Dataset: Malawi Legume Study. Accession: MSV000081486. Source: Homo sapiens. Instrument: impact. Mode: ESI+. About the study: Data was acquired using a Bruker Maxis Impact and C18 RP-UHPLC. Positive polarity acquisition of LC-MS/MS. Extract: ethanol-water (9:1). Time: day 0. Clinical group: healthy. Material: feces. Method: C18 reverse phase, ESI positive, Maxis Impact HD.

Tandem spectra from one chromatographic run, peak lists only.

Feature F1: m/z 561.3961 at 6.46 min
Tall [> 25 %]	561.397
Medium [5–25 %]	128.954 142.937 179.064 201.055 260.052 491.002 495.247 500.745 510.035 521.058 526.451 532.055 539.969

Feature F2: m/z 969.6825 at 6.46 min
Tall [> 25 %]	969.670
Medium [5–25 %]	140.067 175.066 270.153 392.349 395.275 483.087 537.274 588.288 590.214 603.406 673.380 830.676 855.063

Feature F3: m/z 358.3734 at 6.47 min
Tall [> 25 %]	358.373
Medium [5–25 %]	111.076 163.152 201.165 215.994 219.025 237.983 269.287 275.150 292.920 329.817 337.009 339.035
Short [≤ 5 %]	224.960

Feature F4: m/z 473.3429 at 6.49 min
Tall [> 25 %]	473.346
Medium [5–25 %]	87.044 134.927 166.126 183.121 201.115 229.114 355.656 364.170 423.116 425.502 439.255 467.198 471.226

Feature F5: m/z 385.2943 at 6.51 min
Tall [> 25 %]	385.293
Medium [5–25 %]	90.973 115.080 132.087 149.129 164.963 205.168 279.240 324.328 377.005 383.206 383.282 383.346
Short [≤ 5 %]	161.133

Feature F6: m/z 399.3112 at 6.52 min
Tall [> 25 %]	399.308
Medium [5–25 %]	85.028 133.977 156.998 247.911 254.932 264.272 296.299 341.204 343.226 366.998 374.238 378.016 385.362

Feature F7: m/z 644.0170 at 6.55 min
Tall [> 25 %]	644.018
Medium [5–25 %]	170.912 171.009 190.088 247.222 288.150 304.991 323.168 377.104 437.212 453.149 455.448 605.383 619.543

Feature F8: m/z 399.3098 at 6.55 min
Tall [> 25 %]	399.309
Medium [5–25 %]	74.938 81.029 85.027 102.056 113.963 151.981 283.809 342.251 358.000 363.100 368.987 382.001 397.280

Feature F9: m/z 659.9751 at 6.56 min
Tall [> 25 %]	171.011 216.090 243.112 277.014 309.107 314.809 341.161 426.953 520.968 524.303 594.789 626.076 637.254 656.993

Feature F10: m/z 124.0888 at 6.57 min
Tall [> 25 %]	124.088
Medium [5–25 %]	83.061 84.958

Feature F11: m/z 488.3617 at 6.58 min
Tall [> 25 %]	488.361
Medium [5–25 %]	80.947 133.056 162.019 162.106 164.943 226.953 231.096 300.270 348.898 385.028 407.054 429.192 486.367

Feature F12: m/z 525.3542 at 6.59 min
Tall [> 25 %]	341.306 509.409 525.350
Medium [5–25 %]	106.047 133.094 162.095 342.311 353.292 354.293 422.281 465.371 508.318 522.589 523.372

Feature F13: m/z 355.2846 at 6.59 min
Tall [> 25 %]	355.279
Medium [5–25 %]	117.079 131.089 177.035 196.013 209.077 231.144 241.996 275.948 310.045 331.303 338.248 338.339 341.162

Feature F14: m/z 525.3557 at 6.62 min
Tall [> 25 %]	525.357
Medium [5–25 %]	98.981 106.046 117.090 184.071 186.120 195.971 246.801 260.057 341.306 342.312 421.269
Short [≤ 5 %]	88.037 340.296

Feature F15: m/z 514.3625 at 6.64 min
Tall [> 25 %]	117.092
Medium [5–25 %]	81.031 99.082 101.098 118.080 122.031 175.134 186.125 244.164 262.197 339.287 370.351 409.784 474.855

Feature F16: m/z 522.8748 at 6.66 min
Tall [> 25 %]	88.039 117.090 133.087 155.015 173.019 175.134 186.130 215.165 273.160 327.205 342.311 381.298 499.562 514.349

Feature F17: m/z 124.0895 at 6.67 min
Tall [> 25 %]	124.089
Medium [5–25 %]	84.960 99.936 102.973
Short [≤ 5 %]	113.963

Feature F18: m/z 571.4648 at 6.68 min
Tall [> 25 %]	89.060 133.086 177.117 293.938 371.225 389.022 437.072 554.425 571.460
Medium [5–25 %]	148.003 313.275 351.019 498.219 555.292

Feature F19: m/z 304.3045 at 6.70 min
Tall [> 25 %]	304.302
Medium [5–25 %]	78.925 85.029 90.977 149.025 164.987 215.151 278.847 300.977 302.302
Short [≤ 5 %]	144.110 155.014

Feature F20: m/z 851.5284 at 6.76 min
Tall [> 25 %]	851.532
Medium [5–25 %]	162.921 164.928 186.079 204.082 283.302 289.119 395.015 585.261 805.539 811.037 848.568 848.683 849.653

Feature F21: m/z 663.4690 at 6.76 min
Tall [> 25 %]	663.470
Medium [5–25 %]	121.100 140.102 245.938 276.218 278.987 319.908 332.319 339.007 511.755 543.216 546.264 615.085 645.448

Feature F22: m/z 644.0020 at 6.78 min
Tall [> 25 %]	77.025 144.107 148.116 242.099 335.210 339.223 370.362 399.216 465.245 560.028 585.038 590.036 624.110 640.882

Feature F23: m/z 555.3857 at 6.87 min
Tall [> 25 %]	555.382
Medium [5–25 %]	106.053 117.068 133.063 175.133 186.125 215.142 340.361 365.348 371.240 375.970 501.247 504.980 547.081

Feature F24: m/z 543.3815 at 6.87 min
Tall [> 25 %]	117.090 175.132 186.122 233.173
Medium [5–25 %]	81.033 103.063 157.085 157.105 215.146 291.222 389.250 426.328 480.979 532.826

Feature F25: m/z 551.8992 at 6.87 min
Tall [> 25 %]	117.092 148.091 175.136 186.128 215.126 244.172 349.028 380.680 537.201 541.355 544.880 545.372 549.354 550.340

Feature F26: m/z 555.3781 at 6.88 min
Tall [> 25 %]	117.091 175.131 256.230 467.224 534.321 555.371
Medium [5–25 %]	88.037 118.093 211.913 215.142 244.170 325.214 455.855 546.598

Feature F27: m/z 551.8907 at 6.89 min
Tall [> 25 %]	89.061 99.985 115.069 173.169 175.130 233.166 237.114 369.342 398.791 443.270 463.227 517.298 534.292 544.084

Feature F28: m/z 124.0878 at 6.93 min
Tall [> 25 %]	124.086
Medium [5–25 %]	123.046 123.092 124.040 124.125
Short [≤ 5 %]	123.979

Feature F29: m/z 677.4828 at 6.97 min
Tall [> 25 %]	184.074 677.479
Medium [5–25 %]	115.960 147.001 224.104 347.183 370.130 389.174 472.094 528.368 536.478 538.519 568.185 631.973

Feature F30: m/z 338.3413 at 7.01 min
Tall [> 25 %]	338.345
Medium [5–25 %]	80.947 83.087 111.115 121.098 135.004 156.140 184.072 191.181 263.998 268.869 269.256 292.265 295.016
